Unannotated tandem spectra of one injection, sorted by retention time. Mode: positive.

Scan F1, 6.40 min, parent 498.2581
86.096 = 2
104.107 = 20
124.937 = 1
125.001 = 4
167.980 = 4
184.074 = 100
185.076 = 8
185.989 = 1
216.985 = 1
234.994 = 1
258.113 = 2
313.274 = 6
314.276 = 3
437.207 = 17
438.207 = 4
478.329 = 5
479.337 = 2
496.340 = 17
498.257 = 7

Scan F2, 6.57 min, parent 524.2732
86.096 = 4
104.107 = 26
105.110 = 1
125.000 = 4
167.980 = 2
184.074 = 100
185.077 = 6
258.109 = 3
339.288 = 3
463.221 = 6
464.224 = 2
504.346 = 5
505.349 = 2
522.356 = 24
524.273 = 2

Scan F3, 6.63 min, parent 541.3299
90.976 = 6
104.107 = 22
146.981 = 18
265.260 = 4
339.286 = 12
397.302 = 9
485.263 = 100
486.268 = 12

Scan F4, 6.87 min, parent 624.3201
184.074 = 3
265.007 = 2
283.020 = 6
331.954 = 1
341.306 = 4
393.973 = 2
413.978 = 1
415.971 = 1
443.253 = 4
455.989 = 2
461.262 = 1
475.992 = 3
477.989 = 5
540.008 = 10
541.007 = 1
558.018 = 4
622.029 = 100
624.317 = 3

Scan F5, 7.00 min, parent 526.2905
104.107 = 17
106.048 = 3
124.938 = 9
124.998 = 3
155.011 = 7
167.980 = 27
173.020 = 3
181.083 = 3
184.073 = 70
185.079 = 5
185.991 = 10
216.986 = 4
341.305 = 43
342.309 = 10
343.305 = 3
354.298 = 6
465.236 = 100
466.237 = 20
467.244 = 3
483.248 = 7
484.253 = 4
506.360 = 4
524.372 = 13
526.289 = 40

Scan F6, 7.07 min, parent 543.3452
86.096 = 5
104.107 = 26
123.044 = 3
146.981 = 10
176.993 = 2
181.087 = 2
200.953 = 4
256.264 = 2
341.305 = 23
342.311 = 3
443.243 = 4
487.280 = 100
488.286 = 11

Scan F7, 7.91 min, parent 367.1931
98.975 = 4
105.002 = 5
123.042 = 6
131.020 = 4
197.049 = 5
209.050 = 8
237.080 = 6
238.084 = 5
311.130 = 5
311.243 = 4
367.194 = 100

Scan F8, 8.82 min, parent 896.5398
123.043 = 2
146.982 = 22
147.983 = 1
158.965 = 3
184.075 = 8
200.950 = 2
226.950 = 3
352.919 = 2
420.897 = 2
478.323 = 2
488.895 = 3
513.234 = 2
550.331 = 3
556.875 = 2
623.503 = 9
624.502 = 4
645.488 = 45
646.493 = 20
647.488 = 5
769.479 = 50
770.480 = 23
771.486 = 7
828.554 = 100
829.553 = 52
830.559 = 19
831.568 = 2

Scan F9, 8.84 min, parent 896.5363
86.097 = 5
146.982 = 23
184.074 = 7
216.927 = 2
226.952 = 5
235.130 = 2
324.997 = 3
336.936 = 1
352.899 = 1
394.938 = 1
441.233 = 2
442.240 = 2
478.324 = 3
480.845 = 1
513.239 = 2
550.334 = 3
623.505 = 10
624.502 = 4
645.485 = 49
646.493 = 21
647.493 = 8
648.500 = 1
769.478 = 45
770.483 = 23
771.479 = 4
772.483 = 2
778.546 = 2
828.551 = 100
829.558 = 54
830.471 = 1
830.558 = 12
834.617 = 1
896.543 = 2

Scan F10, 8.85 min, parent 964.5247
86.097 = 6
146.981 = 8
281.008 = 3
323.014 = 2
325.002 = 7
420.912 = 2
441.244 = 3
478.325 = 3
479.326 = 2
556.878 = 3
623.507 = 3
624.514 = 3
645.485 = 32
646.493 = 17
647.482 = 2
769.482 = 43
770.482 = 20
771.487 = 6
778.541 = 3
828.551 = 100
829.553 = 43
830.559 = 13
831.560 = 2

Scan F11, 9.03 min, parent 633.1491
90.976 = 2
123.045 = 2
181.083 = 2
195.100 = 2
223.065 = 2
224.065 = 2
226.949 = 11
291.907 = 2
293.138 = 2
337.195 = 2
357.069 = 3
361.024 = 2
631.478 = 2
633.149 = 100

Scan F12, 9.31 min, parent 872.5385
86.097 = 2
123.041 = 1
146.982 = 17
158.966 = 1
184.075 = 4
200.953 = 2
216.921 = 1
226.954 = 4
311.150 = 1
313.272 = 3
478.333 = 1
489.226 = 1
526.329 = 2
599.504 = 6
600.510 = 3
621.485 = 41
622.489 = 22
623.494 = 5
691.463 = 1
745.479 = 44
746.485 = 18
747.479 = 5
748.480 = 2
804.552 = 100
805.555 = 48
806.557 = 17
807.561 = 2
828.534 = 1
872.535 = 2

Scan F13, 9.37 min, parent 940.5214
86.096 = 3
123.041 = 2
146.982 = 16
184.072 = 1
200.953 = 3
226.952 = 3
242.943 = 1
294.944 = 1
313.273 = 3
325.005 = 3
489.236 = 1
526.332 = 2
530.861 = 1
599.505 = 6
600.512 = 2
621.486 = 41
622.487 = 15
623.484 = 2
624.493 = 3
671.499 = 2
745.478 = 33
746.477 = 18
747.487 = 5
804.549 = 100
805.556 = 52
806.557 = 13
807.564 = 2
812.519 = 2
828.562 = 1
829.552 = 1
872.532 = 4

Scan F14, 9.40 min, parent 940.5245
131.088 = 1
146.982 = 12
164.992 = 1
184.072 = 2
200.955 = 2
223.093 = 2
226.951 = 5
260.039 = 1
281.136 = 1
283.121 = 1
296.050 = 2
325.005 = 4
462.887 = 1
489.239 = 1
599.507 = 3
600.500 = 3
621.486 = 30
622.485 = 11
623.486 = 3
735.850 = 1
745.477 = 33
746.481 = 17
747.489 = 4
754.527 = 2
769.449 = 1
804.551 = 100
805.554 = 52
806.553 = 10
807.566 = 3
828.549 = 1
872.542 = 2
938.649 = 2

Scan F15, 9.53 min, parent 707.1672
123.040 = 1
125.000 = 2
158.963 = 1
179.071 = 1
181.083 = 2
184.073 = 71
185.078 = 3
200.951 = 4
216.923 = 2
226.955 = 3
232.913 = 3
259.126 = 1
281.130 = 1
285.008 = 1
287.011 = 1
295.148 = 1
355.077 = 1
476.412 = 1
643.531 = 3
705.371 = 1
705.543 = 1
707.168 = 100

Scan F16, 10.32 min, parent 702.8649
90.977 = 11
123.042 = 6
137.057 = 2
158.964 = 23
159.969 = 2
184.075 = 1
195.100 = 2
196.105 = 1
197.076 = 1
200.952 = 7
209.080 = 2
216.923 = 5
218.919 = 1
226.952 = 100
227.077 = 1
227.952 = 2
228.956 = 2
230.988 = 1
252.886 = 1
267.121 = 3
279.155 = 2
294.936 = 4
336.926 = 2
362.853 = 2
362.926 = 11
430.913 = 5
569.232 = 1
671.370 = 2
699.502 = 4
699.990 = 1

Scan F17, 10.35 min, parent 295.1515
90.976 = 100
123.042 = 8
158.963 = 32
178.093 = 5
179.067 = 21
195.098 = 10
226.950 = 9
237.108 = 18
293.171 = 4
295.154 = 8

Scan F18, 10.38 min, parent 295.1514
90.977 = 100
123.042 = 5
158.965 = 43
159.963 = 4
179.069 = 12
195.099 = 9
226.947 = 5
235.132 = 4
237.109 = 18

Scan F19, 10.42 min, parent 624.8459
90.975 = 5
123.038 = 2
124.088 = 1
148.935 = 1
158.964 = 14
195.060 = 1
195.096 = 1
197.083 = 1
200.951 = 12
210.085 = 1
216.924 = 25
218.922 = 7
219.136 = 1
226.952 = 34
233.117 = 2
237.110 = 2
253.103 = 1
284.913 = 2
286.993 = 1
294.936 = 2
311.947 = 1
336.926 = 2
339.173 = 1
352.899 = 3
362.922 = 1
365.196 = 2
413.966 = 1
455.992 = 3
475.990 = 3
477.989 = 5
540.008 = 9
548.469 = 1
558.015 = 3
621.413 = 1
622.028 = 100
623.030 = 15

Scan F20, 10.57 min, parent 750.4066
90.977 = 1
146.983 = 1
158.966 = 2
200.953 = 2
216.923 = 3
226.951 = 7
352.894 = 1
549.488 = 1
693.346 = 2
695.351 = 1
695.459 = 1
709.381 = 100
710.384 = 46
711.381 = 47
712.384 = 18
713.382 = 2

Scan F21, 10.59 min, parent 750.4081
146.982 = 2
158.965 = 2
200.952 = 1
216.923 = 3
218.921 = 1
226.952 = 5
549.489 = 1
571.474 = 2
653.318 = 1
693.349 = 2
695.352 = 1
709.381 = 100
710.385 = 49
711.381 = 58
712.383 = 19
713.387 = 3

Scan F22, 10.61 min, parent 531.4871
90.978 = 6
123.041 = 4
137.057 = 2
158.964 = 17
181.079 = 3
190.924 = 3
191.031 = 4
195.099 = 2
200.952 = 16
202.958 = 2
209.077 = 2
226.953 = 7
253.103 = 1
529.397 = 2
529.462 = 3
531.489 = 100

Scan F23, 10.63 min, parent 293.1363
90.977 = 100
158.964 = 35
179.070 = 15
195.097 = 5
226.952 = 14
235.095 = 10
237.109 = 18

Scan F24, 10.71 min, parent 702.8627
90.977 = 3
123.040 = 1
135.006 = 1
137.056 = 2
158.964 = 26
175.033 = 1
193.079 = 1
200.950 = 3
223.093 = 2
226.951 = 100
227.958 = 2
228.952 = 1
230.959 = 1
232.910 = 1
237.109 = 2
261.074 = 1
291.905 = 1
294.939 = 6
295.153 = 1
296.996 = 1
298.970 = 3
362.927 = 18
363.927 = 1
430.912 = 8
637.481 = 6
638.500 = 1

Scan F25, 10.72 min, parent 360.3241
90.977 = 100
158.964 = 65
226.953 = 18
295.114 = 5

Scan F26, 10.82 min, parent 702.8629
90.977 = 5
103.014 = 1
123.039 = 1
132.989 = 1
153.053 = 1
158.964 = 26
162.997 = 1
181.084 = 1
195.100 = 1
200.952 = 3
216.925 = 2
218.918 = 1
226.952 = 100
227.956 = 3
228.955 = 2
235.096 = 1
249.110 = 1
294.939 = 5
298.974 = 2
311.153 = 1
362.926 = 13
363.931 = 1
430.913 = 5
637.479 = 1
699.589 = 1
699.647 = 1

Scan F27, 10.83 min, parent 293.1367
90.977 = 100
158.964 = 28
179.068 = 15
195.096 = 6
221.113 = 6
226.949 = 8
235.095 = 18
237.109 = 13
293.135 = 11

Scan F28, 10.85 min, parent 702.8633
90.976 = 5
123.041 = 1
158.964 = 21
216.923 = 3
226.952 = 100
227.954 = 3
228.958 = 2
230.985 = 1
237.109 = 1
267.121 = 1
294.942 = 6
362.926 = 13
363.927 = 1
430.914 = 4
671.388 = 1
699.463 = 1

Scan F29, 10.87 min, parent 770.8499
90.978 = 4
123.043 = 3
132.989 = 3
158.965 = 20
175.030 = 2
177.093 = 1
181.080 = 1
184.075 = 1
195.009 = 1
197.080 = 1
200.953 = 5
216.920 = 3
226.952 = 100
227.954 = 5
230.986 = 1
294.939 = 4
295.153 = 1
311.265 = 1
339.285 = 2
362.926 = 27
363.926 = 1
420.881 = 1
430.913 = 13
431.212 = 8
431.918 = 4
437.188 = 1
459.248 = 6
460.258 = 2
498.896 = 3
711.653 = 2
712.653 = 1

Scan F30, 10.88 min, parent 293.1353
90.976 = 100
91.980 = 4
158.963 = 32
179.067 = 21
226.951 = 5
235.096 = 10
235.137 = 5
237.108 = 20
291.156 = 4
293.134 = 7

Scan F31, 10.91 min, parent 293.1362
90.977 = 100
158.964 = 37
179.068 = 9
195.097 = 8
226.949 = 6
235.092 = 6
235.132 = 5
237.109 = 20
293.139 = 6

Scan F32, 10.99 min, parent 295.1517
90.977 = 100
123.043 = 6
158.964 = 46
179.069 = 16
195.101 = 4
203.105 = 3
207.095 = 3
221.114 = 6
226.951 = 9
235.094 = 3
237.111 = 16
293.135 = 11
295.151 = 5

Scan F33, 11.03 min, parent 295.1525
90.977 = 100
123.042 = 13
146.097 = 3
158.963 = 31
179.067 = 13
195.097 = 6
221.115 = 4
226.949 = 5
234.111 = 3
235.089 = 5
237.111 = 24
293.135 = 10
293.174 = 3
295.151 = 6

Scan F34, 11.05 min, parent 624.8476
80.949 = 6
90.977 = 12
123.044 = 6
158.964 = 30
162.998 = 2
179.069 = 2
181.083 = 6
191.068 = 2
193.082 = 2
195.099 = 2
197.075 = 3
200.953 = 13
209.079 = 3
216.922 = 29
218.918 = 4
226.951 = 66
227.955 = 4
237.109 = 3
267.115 = 2
289.947 = 3
311.146 = 3
336.930 = 2
352.904 = 5
354.900 = 2
361.200 = 2
393.971 = 3
413.975 = 3
420.885 = 4
455.984 = 3
475.989 = 2
477.990 = 4
540.006 = 9
541.013 = 2
558.012 = 3
622.029 = 100
623.032 = 20

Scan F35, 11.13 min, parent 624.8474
80.950 = 2
90.975 = 9
137.054 = 2
158.965 = 31
161.017 = 2
195.100 = 2
197.084 = 3
200.953 = 15
214.998 = 2
216.923 = 30
217.078 = 3
218.920 = 10
221.116 = 2
223.094 = 2
226.951 = 56
227.958 = 3
237.113 = 3
249.109 = 2
295.149 = 2
309.168 = 2
336.931 = 3
352.901 = 8
354.168 = 2
367.173 = 2
393.971 = 3
455.988 = 4
457.988 = 2
475.998 = 2
477.989 = 8
540.008 = 12
558.012 = 4
621.405 = 2
622.028 = 100
622.421 = 2
623.029 = 18
623.316 = 2

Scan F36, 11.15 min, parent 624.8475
80.948 = 3
82.944 = 2
90.977 = 13
137.059 = 4
158.964 = 32
179.066 = 3
200.953 = 22
205.085 = 2
209.077 = 4
216.923 = 42
218.920 = 17
223.098 = 2
226.952 = 70
233.114 = 2
251.128 = 3
253.107 = 2
285.013 = 2
287.091 = 3
288.153 = 2
294.938 = 3
311.146 = 3
331.952 = 3
352.898 = 9
354.894 = 3
393.969 = 4
413.974 = 2
415.977 = 2
477.986 = 3
495.241 = 3
540.003 = 7
558.016 = 5
621.438 = 3
621.859 = 2
622.028 = 100
623.031 = 24
623.328 = 4

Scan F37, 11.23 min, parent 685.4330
226.951 = 1
685.432 = 100

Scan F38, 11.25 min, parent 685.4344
685.434 = 100

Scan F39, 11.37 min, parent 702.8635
90.977 = 5
158.965 = 26
200.951 = 1
226.952 = 100
227.954 = 4
228.955 = 1
294.940 = 7
362.926 = 13
430.914 = 7
699.628 = 1

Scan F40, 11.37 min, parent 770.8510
90.976 = 4
123.039 = 2
158.964 = 15
181.085 = 1
200.953 = 2
211.098 = 1
226.951 = 100
227.957 = 4
228.961 = 1
294.939 = 6
295.116 = 1
298.973 = 1
362.928 = 20
363.930 = 2
369.188 = 2
430.914 = 13
431.218 = 3
431.923 = 2
437.193 = 1
459.243 = 3
498.903 = 2

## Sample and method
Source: Mus musculus
MS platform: maXis
Preparation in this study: Frozen tissue extracted with methanol-water (4:1); reverse phase C18 LC-MS/MS, positive electrospray, maXis II QTOF.
This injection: sex: male; material: liver; extract: methanol-water (4:1); latitude and longitude as deposited: 32.88 N, 117.23 W; medium: normal chow; method: C18 reverse phase, ESI positive, maXis II; treatment: gavage of labeled Phe-CA
Study: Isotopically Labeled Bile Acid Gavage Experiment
